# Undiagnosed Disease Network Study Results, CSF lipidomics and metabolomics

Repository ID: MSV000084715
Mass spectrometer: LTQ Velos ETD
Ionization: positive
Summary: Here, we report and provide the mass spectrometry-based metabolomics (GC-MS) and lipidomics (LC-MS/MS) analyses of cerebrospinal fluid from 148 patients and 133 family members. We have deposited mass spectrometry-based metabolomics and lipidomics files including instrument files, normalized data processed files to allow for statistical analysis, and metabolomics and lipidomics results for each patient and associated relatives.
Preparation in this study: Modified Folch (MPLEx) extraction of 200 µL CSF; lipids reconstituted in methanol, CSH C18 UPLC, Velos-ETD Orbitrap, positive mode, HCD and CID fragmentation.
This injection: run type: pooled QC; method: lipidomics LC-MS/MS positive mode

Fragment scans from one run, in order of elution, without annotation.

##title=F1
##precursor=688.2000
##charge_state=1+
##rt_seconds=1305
mz,RA
341.0466,4
342.0458,5
343.0052,11
344.0472,6
344.9947,5
356.0763,6
357.0957,16
358.1290,9
359.0340,6
429.1398,14
430.1575,22
431.1070,100
432.1079,53
433.0776,78

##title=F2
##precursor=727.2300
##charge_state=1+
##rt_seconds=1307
mz,RA
442.3480,3
467.4303,4
580.6707,14
601.8216,12
602.6050,100
603.6209,22
667.3419,4
683.0143,3
683.6723,7
709.5838,11
710.6505,13

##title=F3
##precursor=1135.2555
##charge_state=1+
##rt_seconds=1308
mz,RA
691.3690,30
785.5687,32
794.3032,44
830.6873,26
913.8659,45
962.5469,27
995.1523,75
996.0459,33
1009.1176,29
1011.2756,100
1051.6133,34
1083.1371,48
1101.2281,55
1118.0083,48

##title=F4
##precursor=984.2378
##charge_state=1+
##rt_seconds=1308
mz,RA
223.0637,17
225.0425,15
266.9992,21
281.0519,38
282.0533,16
285.0101,34
299.0638,23
341.0179,50
342.0182,17
355.0707,100
356.0718,38
357.0691,50
359.0292,26
360.0288,15

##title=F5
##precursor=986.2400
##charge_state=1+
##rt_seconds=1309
mz,RA
355.2393,17
357.1431,18
371.1856,19
373.1802,24
432.2964,17
447.1769,18
448.1197,24
810.7587,37
878.4063,44
879.2866,100
934.3927,21
935.2686,70
951.2311,91
968.9889,68

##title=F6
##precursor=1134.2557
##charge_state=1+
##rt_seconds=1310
mz,RA
503.3574,21
726.4701,22
784.6838,54
785.6296,100
786.6110,32
810.8268,33
993.0678,26
1009.3311,42
1044.3405,28
1046.0269,36
1049.5408,33
1074.7997,33
1076.6498,23
1083.7615,24

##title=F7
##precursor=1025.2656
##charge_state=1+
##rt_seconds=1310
mz,RA
770.6341,38
771.6674,47
784.7016,100
785.6990,77
810.6622,99
811.6980,45
937.0336,73
937.9354,40
942.7120,38
943.6818,45
965.6511,41
966.7458,48
967.9164,48
1009.0721,68

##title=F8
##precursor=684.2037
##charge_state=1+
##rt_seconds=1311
mz,RA
147.0661,10
149.0452,25
221.0848,43
225.0434,24
239.0954,12
266.9995,9
281.0519,18
285.0103,15
299.0624,10
341.0185,100
355.0706,63
359.0294,62
400.9856,16
429.0897,36

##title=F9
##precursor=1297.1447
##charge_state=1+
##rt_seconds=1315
mz,RA
1175.0979,15
1249.0295,27
1263.0515,100
1264.9629,18
1280.9374,6

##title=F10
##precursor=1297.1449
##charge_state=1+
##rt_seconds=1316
mz,RA
1174.0194,16
1247.1932,3
1248.0728,20
1261.9604,100
1263.3752,4
1264.0525,12
1280.1223,6

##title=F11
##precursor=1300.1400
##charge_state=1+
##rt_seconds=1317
mz,RA
1176.0813,3
1177.0436,17
1250.4240,6
1251.0879,23
1264.5044,20
1265.1300,100
1266.4559,4
1267.1931,17
1283.0088,6

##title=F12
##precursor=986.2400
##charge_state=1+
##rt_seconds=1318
mz,RA
810.6689,3
847.2547,16
860.4576,5
861.2897,17
863.0043,17
877.0778,4
878.2847,23
879.1763,100

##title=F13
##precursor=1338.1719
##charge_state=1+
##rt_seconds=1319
mz,RA
751.5446,20
782.7663,21
784.6136,23
789.1761,20
790.8771,20
810.5760,32
811.8987,56
877.0936,31
1161.2302,21
1176.1821,35
1250.5388,59
1251.2179,100
1276.0299,33
1320.6010,42

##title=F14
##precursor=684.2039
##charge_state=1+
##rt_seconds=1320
mz,RA
149.0452,28
207.0328,10
221.0849,43
225.0434,25
239.0957,11
266.9997,10
281.0518,19
285.0103,17
299.0621,10
341.0186,100
355.0706,56
359.0294,62
400.9854,16
429.0898,25

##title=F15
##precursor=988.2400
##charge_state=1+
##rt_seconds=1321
mz,RA
810.8431,6
811.8024,4
848.2285,3
849.1937,19
862.2256,5
863.1837,21
865.1497,13
879.1554,12
880.2010,26
881.1641,100
881.8169,4
970.8012,4

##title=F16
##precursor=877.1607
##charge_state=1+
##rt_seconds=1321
mz,RA
129.0044,4
184.0738,100
185.0773,15
244.7906,4
245.7705,4
342.0235,5
363.9887,5
400.9831,8
438.7193,5
478.8148,5
522.3903,5
590.5241,5
627.5452,5
788.8928,34

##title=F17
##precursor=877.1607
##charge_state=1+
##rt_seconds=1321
mz,RA
460.9340,9
757.1382,32
771.1022,10
789.0089,30
789.9615,11
810.7725,10
816.7550,11
817.6396,31
818.6725,20
819.6705,8
833.6754,8
845.1469,100
859.0115,21
861.0836,56

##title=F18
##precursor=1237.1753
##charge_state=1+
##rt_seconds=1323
mz,RA
1027.0669,5
1100.2537,5
1101.2354,31
1115.1709,16
1131.2720,5
1189.0881,100
1202.5676,13
1203.2347,71
1204.0338,4
1205.1177,23
1221.1246,19

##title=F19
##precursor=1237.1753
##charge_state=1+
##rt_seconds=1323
mz,RA
1026.0558,6
1099.1084,6
1100.1127,34
1113.3564,4
1114.2008,21
1130.2106,4
1187.5980,28
1188.2189,95
1202.0883,100
1202.8677,5
1204.1221,35
1219.5568,8
1220.2427,16

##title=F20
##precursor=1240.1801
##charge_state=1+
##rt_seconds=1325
mz,RA
1029.1241,3
1101.0070,4
1102.0734,7
1103.1112,28
1116.4867,6
1117.1234,13
1190.1816,15
1191.0837,100
1204.2435,10
1205.1348,61
1206.3322,3
1207.0945,27
1222.9756,17

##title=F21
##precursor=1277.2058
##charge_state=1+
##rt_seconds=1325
mz,RA
495.3287,78
775.9089,67
810.7927,67
819.1336,95
906.0060,59
921.2146,43
1145.8491,56
1190.1621,100
1201.3049,55
1217.6448,21
1219.5023,100
1262.3429,87

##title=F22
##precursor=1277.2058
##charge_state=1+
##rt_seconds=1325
mz,RA
624.6714,38
818.7383,22
836.6298,46
877.2850,31
1013.1174,23
1120.0376,28
1177.6381,27
1188.0912,42
1189.1005,100
1191.8831,30
1220.0137,53
1242.2670,34
1259.7722,71
1268.6311,32

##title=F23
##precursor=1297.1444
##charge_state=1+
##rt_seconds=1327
mz,RA
1174.4238,6
1175.0581,19
1191.0159,4
1248.4437,8
1249.0560,28
1263.0098,100
1264.9882,35
1281.1523,14

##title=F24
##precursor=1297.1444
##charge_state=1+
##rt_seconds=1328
mz,RA
1174.2146,24
1247.4044,5
1248.1534,29
1262.1117,100
1262.9519,4
1263.5824,5
1264.2590,31
1280.0726,13

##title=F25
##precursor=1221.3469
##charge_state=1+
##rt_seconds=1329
mz,RA
281.1063,18
355.0491,18
356.1073,13
357.1474,8
429.0520,28
430.0580,10
431.1713,14
503.3214,17
504.1702,23
505.0988,20
874.9302,9
1186.0879,40
1186.7775,16
1187.3795,100

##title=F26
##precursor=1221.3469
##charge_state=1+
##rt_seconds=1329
mz,RA
281.0767,9
341.0331,15
354.9745,26
356.0213,15
429.1022,44
430.1657,21
445.2032,7
503.0924,17
503.9520,12
578.2752,12
1169.2350,12
1184.7195,8
1185.7833,54
1186.4264,100

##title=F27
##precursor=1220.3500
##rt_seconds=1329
mz,RA
281.0465,18
341.0405,11
355.0213,46
371.1090,6
429.0162,55
445.1181,10
503.1365,32
519.2385,6
577.1579,7
1168.5765,6
1169.2094,8
1183.3705,11
1184.6042,60
1185.3835,100

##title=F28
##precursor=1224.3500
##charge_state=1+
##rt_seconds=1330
mz,RA
343.1711,12
355.1113,14
356.1374,12
357.1421,11
429.1654,15
430.1763,17
431.0578,13
503.2592,10
504.1398,8
505.0435,9
506.2195,11
1188.3942,52
1189.3220,100
1224.3474,9

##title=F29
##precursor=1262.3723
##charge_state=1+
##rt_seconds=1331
mz,RA
375.1201,6
804.8419,3
967.0461,5
1041.1005,8
1087.2010,10
1099.0250,4
1099.9703,9
1101.1780,21
1172.9426,4
1174.1276,12
1175.0476,100
1178.6753,13
1247.2047,7

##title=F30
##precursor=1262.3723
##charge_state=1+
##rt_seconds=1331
mz,RA
885.7663,7
924.0513,5
952.1319,5
952.7930,7
966.5386,5
997.9925,9
1011.3197,4
1100.1122,11
1173.1113,13
1174.2113,100
1175.4833,4
1202.0446,4
1221.3191,4

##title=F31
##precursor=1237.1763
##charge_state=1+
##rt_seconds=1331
mz,RA
1027.1161,4
1100.1785,4
1101.1183,27
1113.9919,4
1115.1669,32
1130.2192,9
1131.1096,38
1188.9840,100
1202.5516,11
1203.1761,43
1205.0374,19
1220.1890,8
1221.0815,36

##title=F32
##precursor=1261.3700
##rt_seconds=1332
mz,RA
757.1396,4
833.9792,4
862.9610,3
1039.3060,4
1098.0331,3
1098.9573,13
1117.3900,5
1172.3303,12
1173.0394,100
1235.5402,5

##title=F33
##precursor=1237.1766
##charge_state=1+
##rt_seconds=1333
mz,RA
1026.1083,5
1100.0168,37
1112.9823,7
1114.1661,31
1129.2195,18
1130.1226,61
1187.4565,18
1188.1287,100
1202.0386,54
1203.4249,8
1204.2019,18
1219.3252,12
1220.0774,44
1220.9716,5

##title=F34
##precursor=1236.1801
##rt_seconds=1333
mz,RA
1025.0619,5
1099.1124,29
1112.4803,8
1113.2214,33
1129.0330,90
1187.0521,100
1187.7552,5
1200.7158,14
1201.3484,26
1203.0697,20
1218.5135,19
1219.2583,43

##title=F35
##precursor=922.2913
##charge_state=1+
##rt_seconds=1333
mz,RA
149.0452,12
207.0320,4
223.0643,12
225.0436,9
266.9995,24
281.0517,36
285.0103,33
299.0622,21
341.0185,48
355.0704,100
359.0294,31
371.1025,5
415.0380,5
429.0895,12

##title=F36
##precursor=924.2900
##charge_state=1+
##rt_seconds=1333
mz,RA
149.0455,14
266.9998,23
281.0515,34
285.0105,38
286.0105,13
299.0620,18
341.0194,42
342.0165,14
343.0152,17
355.0706,100
356.0711,48
357.0688,50
359.0312,27
360.0308,15

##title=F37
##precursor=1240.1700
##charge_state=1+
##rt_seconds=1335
mz,RA
1102.0424,3
1103.0977,25
1116.3152,7
1117.1633,25
1131.3002,11
1132.3810,12
1133.2267,54
1190.3479,16
1191.1678,100
1204.5438,4
1205.2065,31
1207.1222,26
1222.3159,10
1223.2130,52

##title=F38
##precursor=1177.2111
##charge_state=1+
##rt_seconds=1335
mz,RA
966.8508,10
1040.1306,8
1041.0251,42
1055.0497,25
1070.3330,6
1071.1511,9
1128.9867,100
1143.2405,9
1144.4941,14
1145.1179,23
1160.5249,21
1161.1917,34

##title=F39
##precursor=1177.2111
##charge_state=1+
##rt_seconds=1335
mz,RA
952.0250,7
964.9978,4
966.0414,11
1039.1216,4
1040.0831,34
1053.9978,29
1069.6025,5
1070.2599,12
1127.9747,100
1128.7460,3
1142.3047,7
1144.0203,35
1159.5847,6
1160.1897,46

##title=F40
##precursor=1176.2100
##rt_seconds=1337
mz,RA
951.0278,6
965.0772,11
1038.9788,41
1053.0656,22
1069.0675,10
1126.9987,100
1141.1279,4
1142.5861,6
1143.2163,31
1159.0057,51

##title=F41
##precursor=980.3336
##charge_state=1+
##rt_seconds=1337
mz,RA
149.0452,14
221.0843,12
223.0644,10
225.0429,17
266.9996,21
281.0521,33
285.0102,32
299.0610,16
341.0184,48
355.0705,100
359.0296,33
415.0397,9
429.0908,10
727.4587,8

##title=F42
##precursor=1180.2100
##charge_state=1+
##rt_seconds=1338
mz,RA
955.1077,13
967.9623,10
969.1113,11
1042.0729,8
1043.0243,51
1056.5811,20
1057.2266,16
1073.0570,12
1130.5315,58
1131.2565,100
1145.2708,18
1146.9884,51
1161.8857,12
1163.1437,65

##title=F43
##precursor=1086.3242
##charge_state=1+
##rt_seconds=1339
mz,RA
342.0855,15
355.1344,78
356.2476,50
371.2579,11
429.1479,27
430.0666,33
445.1216,12
504.1456,42
578.0841,10
742.1330,9
797.6478,9
1037.4779,29
1038.3035,100
1052.2146,26

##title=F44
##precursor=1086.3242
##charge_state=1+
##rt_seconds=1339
mz,RA
266.8530,6
281.0976,18
325.1722,7
341.1512,8
355.0443,68
429.0672,27
502.9739,31
519.1353,10
577.2540,13
981.8569,5
1036.3730,46
1037.2390,100
1051.3258,26
1070.2777,5

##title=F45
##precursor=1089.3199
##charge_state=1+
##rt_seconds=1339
mz,RA
281.2277,13
342.9930,19
354.9076,11
355.9363,21
429.2384,31
431.1110,23
503.1938,12
506.0535,14
578.2981,8
683.4256,8
801.9953,11
1039.3396,33
1040.2822,100
1054.2782,19

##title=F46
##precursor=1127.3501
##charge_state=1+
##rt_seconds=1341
mz,RA
950.8758,22
965.1085,5
1039.0138,100
1089.9485,33
1090.8003,11
1101.5209,18
1108.5338,14

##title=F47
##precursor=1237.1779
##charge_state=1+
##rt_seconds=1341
mz,RA
1028.1278,12
1101.0868,11
1102.0649,44
1116.1018,35
1118.1927,6
1131.2396,6
1132.1827,19
1189.5327,24
1190.1477,100
1203.4869,7
1204.1847,41
1206.1587,34
1220.5420,6
1221.9675,98

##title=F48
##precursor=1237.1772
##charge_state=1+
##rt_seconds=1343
mz,RA
1026.3838,5
1027.1608,7
1100.2826,8
1101.0991,43
1114.2600,6
1115.1130,22
1117.1807,3
1131.1196,16
1189.0869,100
1203.1261,48
1205.0702,37
1221.0442,85
1221.7308,7

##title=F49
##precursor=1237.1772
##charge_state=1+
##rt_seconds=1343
mz,RA
1025.9756,7
1099.1304,8
1100.0597,31
1112.8376,5
1114.0621,20
1129.8745,28
1187.3195,11
1188.0455,97
1201.3583,9
1202.1742,42
1203.9556,35
1219.9791,100

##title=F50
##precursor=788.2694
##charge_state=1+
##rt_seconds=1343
mz,RA
184.1447,5
207.0456,7
237.0894,100
311.1718,13
355.0609,8
371.0963,12
385.0945,6
429.1683,4
445.1087,7
459.1342,6
519.1543,4
533.2079,4
607.2916,5

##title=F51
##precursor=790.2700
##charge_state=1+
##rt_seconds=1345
mz,RA
184.0734,7
237.0800,100
238.0805,28
239.0764,28
262.2531,5
311.0982,5

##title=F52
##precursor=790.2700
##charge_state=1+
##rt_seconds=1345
mz,RA
207.0426,10
237.0524,100
238.0311,33
239.0408,33
262.1937,6
311.0999,13
312.0903,7
313.0999,9
357.1460,7
371.0919,9
373.0369,9
461.2415,6
609.1423,6
610.6355,17

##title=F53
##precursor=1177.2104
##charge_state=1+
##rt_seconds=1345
mz,RA
952.9860,5
967.1305,12
1040.2452,8
1041.0964,37
1055.1106,19
1093.2715,10
1128.4303,13
1129.1698,62
1141.6542,7
1143.1456,100
1144.2389,6
1145.1995,17
1160.5625,16
1161.2446,41

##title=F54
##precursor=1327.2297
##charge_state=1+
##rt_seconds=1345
mz,RA
1101.1929,20
1115.1261,17
1131.1660,11
1175.0625,20
1188.2144,13
1189.1626,46
1202.4258,14
1203.2592,21
1205.1903,16
1220.5688,14
1221.2620,22
1275.9761,11
1277.1958,100
1293.2307,72

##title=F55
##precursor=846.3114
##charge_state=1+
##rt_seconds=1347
mz,RA
237.0651,16
503.1196,7
741.0737,4
754.5242,12
755.2687,100

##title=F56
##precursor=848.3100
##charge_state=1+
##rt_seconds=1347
mz,RA
163.0609,4
184.0731,3
223.0644,12
224.0647,3
225.0471,3
237.0798,100
238.0805,26
239.0764,26
311.0987,7
313.0954,3

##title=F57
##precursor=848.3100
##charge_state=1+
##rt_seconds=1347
mz,RA
237.1075,11
238.0763,3
239.1446,3
505.0699,3
743.2986,4
755.5483,4
756.6463,23
757.2758,100

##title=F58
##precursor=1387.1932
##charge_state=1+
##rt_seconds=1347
mz,RA
1161.0005,8
1175.0035,7
1191.0654,14
1247.3060,4
1248.9819,71
1262.4393,4
1263.2543,14
1264.3071,7
1265.0647,28
1281.0922,21
1336.4272,25
1337.1273,100
1351.8854,6
1353.0505,42

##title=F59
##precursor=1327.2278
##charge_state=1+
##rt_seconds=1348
mz,RA
1100.2002,19
1114.1405,25
1173.9335,10
1187.0482,13
1188.1879,69
1201.3347,10
1202.1229,20
1203.4237,13
1204.1566,21
1220.0773,41
1262.0074,13
1276.1244,100
1291.4839,17
1292.2610,42

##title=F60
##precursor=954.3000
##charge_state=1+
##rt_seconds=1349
mz,RA
163.0608,4
223.0644,5
237.0800,100
238.0806,25
239.0764,19
311.0989,5

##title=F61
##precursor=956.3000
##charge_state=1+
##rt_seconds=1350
mz,RA
163.0610,5
223.0648,4
237.0800,100
238.0806,42
239.0764,51
240.0779,10
311.0995,4
313.0963,4

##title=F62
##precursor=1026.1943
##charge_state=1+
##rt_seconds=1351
mz,RA
147.0661,23
149.0453,70
221.0851,53
225.0435,17
281.0521,21
400.9857,29
460.9527,36
534.9720,37
594.9391,51
608.9908,15
654.9055,33
668.9578,17
728.9249,100
742.9781,25

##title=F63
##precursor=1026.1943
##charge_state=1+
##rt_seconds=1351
mz,RA
905.1194,18
993.1166,100
1008.5216,3
1009.2361,16

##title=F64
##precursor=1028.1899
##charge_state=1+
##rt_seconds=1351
mz,RA
906.2189,5
907.0850,16
994.2477,32
995.1316,100
1010.3107,7
1011.1252,19

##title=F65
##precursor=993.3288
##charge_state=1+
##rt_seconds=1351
mz,RA
147.0663,25
149.0452,71
221.0844,58
225.0431,20
281.0518,21
299.0606,17
400.9863,34
460.9508,34
534.9712,42
594.9387,58
654.9064,31
668.9625,16
728.9246,100
742.9774,27

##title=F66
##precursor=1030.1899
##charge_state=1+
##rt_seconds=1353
mz,RA
908.0903,5
909.0370,14
996.0721,22
997.0856,100
1012.3923,8
1013.1536,19

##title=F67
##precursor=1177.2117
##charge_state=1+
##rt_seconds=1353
mz,RA
951.9306,4
966.2159,8
1039.9983,35
1053.1840,4
1054.1763,16
1070.2104,6
1127.4164,7
1128.1300,57
1142.0321,100
1142.8167,5
1144.0299,21
1158.8497,4
1160.0872,52

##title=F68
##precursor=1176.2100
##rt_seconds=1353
mz,RA
951.0734,3
965.0583,10
1039.0239,39
1053.1245,14
1069.1058,5
1126.4951,11
1127.1737,50
1141.0635,100
1141.8671,6
1143.0859,17
1159.0065,54
1159.7717,3

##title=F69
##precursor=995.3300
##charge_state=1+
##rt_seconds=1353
mz,RA
819.0680,6
832.2119,5
833.0693,18
905.1555,5
906.2177,14
907.0816,100
908.1827,4

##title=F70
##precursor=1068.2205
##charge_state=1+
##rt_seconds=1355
mz,RA
311.1770,60
685.4439,22
816.9964,14
839.9941,27
877.2501,47
893.2084,15
907.0142,19
951.7684,38
957.3792,21
965.1664,47
981.1505,100
988.0248,16
993.1318,27
1053.4180,20

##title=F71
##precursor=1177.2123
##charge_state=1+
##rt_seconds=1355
mz,RA
879.8453,4
966.9194,5
968.0378,8
1041.1418,9
1041.9938,39
1056.0999,16
1072.0347,4
1129.0460,8
1130.0671,81
1143.1487,14
1144.0741,100
1146.1208,27
1161.1344,18
1162.0436,57

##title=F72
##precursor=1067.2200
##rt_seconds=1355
mz,RA
280.9354,19
488.1226,18
697.0923,13
787.4464,26
845.0422,19
897.7715,23
904.9902,16
957.1921,23
979.1511,100
1007.1154,18
1007.8009,32
1018.8776,28
1021.8870,13
1048.7189,21

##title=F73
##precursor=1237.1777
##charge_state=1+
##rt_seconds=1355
mz,RA
1100.1213,12
1101.1848,31
1105.8086,10
1115.0784,23
1115.7249,11
1130.8594,8
1179.7976,14
1180.7241,7
1189.0884,100
1203.1434,33
1204.2051,7
1205.2030,73
1207.5178,14
1221.0270,62

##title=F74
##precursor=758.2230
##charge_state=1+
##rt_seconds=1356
mz,RA
147.0661,19
149.0452,52
221.0849,48
225.0434,25
239.0957,12
281.0519,100
299.0624,58
326.9664,12
341.0187,71
344.9772,14
355.0707,42
359.0294,42
415.0378,53
429.0899,16

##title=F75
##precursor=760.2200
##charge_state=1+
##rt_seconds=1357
mz,RA
149.0452,72
221.0849,54
225.0435,28
281.0519,100
282.0523,43
283.0492,31
299.0623,56
341.0186,57
342.0191,35
343.0165,32
355.0707,32
359.0294,37
415.0376,32
417.0357,34

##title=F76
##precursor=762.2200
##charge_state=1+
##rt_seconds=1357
mz,RA
149.0453,94
221.0850,59
281.0522,100
282.0526,72
283.0495,79
299.0625,53
300.0630,43
301.0601,42
341.0190,46
342.0194,51
343.0168,63
357.0688,40
361.0273,41
417.0361,51

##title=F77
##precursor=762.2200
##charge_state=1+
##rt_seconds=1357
mz,RA
281.1224,71
282.1016,57
283.0601,79
284.0368,28
429.0817,17
430.1187,33
431.0857,55
432.0682,41
433.0544,18
503.1567,21
504.1492,46
505.1199,94
506.0872,100
507.0663,49

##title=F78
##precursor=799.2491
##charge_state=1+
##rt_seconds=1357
mz,RA
184.0737,100

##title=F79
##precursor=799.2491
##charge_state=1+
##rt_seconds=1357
mz,RA
184.0556,100
426.4210,4
547.4382,9
738.6400,7
739.6540,34
781.8094,26

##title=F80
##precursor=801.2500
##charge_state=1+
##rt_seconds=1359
mz,RA
184.1595,100
185.9961,18
323.2021,16
351.2920,26
355.2695,34
446.1127,54
547.3574,20
549.2852,13
564.4991,46
565.6298,30
740.3193,27
766.0240,29
783.4564,13
784.9003,17

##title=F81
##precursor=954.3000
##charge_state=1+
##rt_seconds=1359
mz,RA
163.0606,4
223.0645,3
237.0800,100
238.0805,23
239.0763,19
311.0988,5

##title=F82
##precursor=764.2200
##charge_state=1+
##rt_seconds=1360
mz,RA
149.0453,67
151.0420,50
223.0822,42
281.0524,40
283.0490,100
284.0494,46
285.0470,36
301.0606,55
343.0158,49
344.0173,39
345.0146,53
357.0685,37
361.0274,38
419.0356,49

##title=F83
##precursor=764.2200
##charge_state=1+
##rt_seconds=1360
mz,RA
281.0536,24
282.0754,24
283.0365,85
284.0282,39
285.0023,42
431.0631,24
432.0713,26
433.0589,49
434.1404,21
505.0947,27
506.1002,46
507.0784,100
508.1268,46
509.0815,51

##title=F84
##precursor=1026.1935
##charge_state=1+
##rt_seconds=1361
mz,RA
905.0172,19
993.1036,100
1009.0605,25

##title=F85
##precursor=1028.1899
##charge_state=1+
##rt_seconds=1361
mz,RA
147.0661,28
149.0451,78
221.0850,55
400.9841,22
460.9516,18
534.9719,20
536.9669,27
594.9370,20
596.9382,39
656.9040,25
728.9258,24
729.9289,33
730.9215,100
744.9733,21

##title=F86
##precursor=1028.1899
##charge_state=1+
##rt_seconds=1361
mz,RA
907.1326,19
994.3616,18
995.1263,100
1010.3860,7
1011.1113,29

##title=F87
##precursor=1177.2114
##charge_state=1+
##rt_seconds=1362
mz,RA
953.0763,6
966.1573,4
967.1138,12
1041.2164,20
1053.9288,4
1055.2236,15
1070.0171,6
1071.0706,11
1129.1134,47
1143.0693,100
1144.4355,5
1145.1952,9
1160.6494,7
1161.2830,9

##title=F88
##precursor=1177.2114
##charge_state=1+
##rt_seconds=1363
mz,RA
863.8905,3
952.0604,10
966.0695,11
1039.0172,10
1040.1440,50
1054.1797,15
1069.1593,4
1070.1172,21
1126.9047,4
1128.1584,58
1141.2002,20
1142.1831,100
1144.0646,14
1160.0544,25

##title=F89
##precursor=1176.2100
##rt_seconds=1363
mz,RA
951.0194,6
965.1675,9
1039.0707,35
1053.1425,11
1069.1700,12
1127.0741,38
1141.1133,100
1142.3319,3
1143.2937,7
1158.5234,6
1159.3120,14

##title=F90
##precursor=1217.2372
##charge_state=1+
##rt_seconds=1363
mz,RA
431.4278,37
437.1982,31
797.4949,64
821.7267,32
967.2124,30
1013.8027,32
1126.9844,62
1129.3187,94
1131.7319,48
1157.0701,28
1159.7106,100
1179.8140,42
1198.7015,48
1199.5239,60

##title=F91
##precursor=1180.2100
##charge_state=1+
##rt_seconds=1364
mz,RA
969.1075,7
1041.2520,4
1042.0963,6
1043.0929,27
1057.1206,8
1072.4902,5
1073.1921,8
1130.3931,5
1131.1375,43
1143.4768,5
1145.0112,100
1146.9979,15
1162.4302,7
1163.1832,10
